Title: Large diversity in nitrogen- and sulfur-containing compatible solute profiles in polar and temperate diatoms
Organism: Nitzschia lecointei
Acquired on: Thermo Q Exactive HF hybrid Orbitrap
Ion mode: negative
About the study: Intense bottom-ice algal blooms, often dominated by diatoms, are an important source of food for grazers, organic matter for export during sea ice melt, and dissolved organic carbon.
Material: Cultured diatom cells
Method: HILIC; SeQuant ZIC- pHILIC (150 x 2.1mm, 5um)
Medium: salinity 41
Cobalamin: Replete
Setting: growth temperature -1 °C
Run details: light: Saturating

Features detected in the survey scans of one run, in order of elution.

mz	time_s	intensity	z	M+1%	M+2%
115.039	85	8.7e4	-	-	-
120.056	86	7.0e5	-	-	-
121.051	86	6.4e5	-	-	-
130.040	86	6.0e5	-	-	-
105.045	86	5.8e5	-	-	-
123.055	86	5.4e5	-	-	-
163.062	86	5.4e5	-	-	-
147.067	86	5.2e5	-	-	-
159.067	86	5.1e5	-	-	-
81.045	86	4.9e5	-	-	-
118.040	86	4.8e5	-	-	-
136.051	86	4.6e5	-	-	-
150.066	86	4.1e5	-	-	-
134.035	86	4.1e5	-	-	-
157.051	86	3.8e5	-	-	-
186.078	86	3.7e5	-	-	-
82.029	86	3.1e5	-	-	-
95.024	86	2.5e5	-	-	-
146.072	86	2.3e5	-	-	-
144.056	86	2.2e5	-	-	-
100.039	86	9.2e4	-	-	-
249.977	87	7.3e5	-	-	-
100.985	89	1.6e5	-	-	-
227.499	91	2.1e5	-	-	-
60.957	92	2.4e5	-	-	-
64.000	93	1.6e5	-	-	-
293.177	93	7.8e4	-	-	-
120.056	94	2.6e5	-	-	-
91.029	94	6.2e5	-	-	-
92.024	94	3.8e5	-	-	-
68.013	94	2.6e5	-	-	-
134.035	94	1.9e5	-	-	-
163.062	94	1.7e5	-	-	-
133.051	94	1.6e5	-	-	-
206.163	94	1.3e5	-	-	-
61.027	95	2.8e5	-	-	-
368.977	97	3.4e5	-	-	-
412.967	97	3.0e5	-	-	-
312.973	97	1.0e5	-	-	-
268.983	98	3.0e5	-	-	-
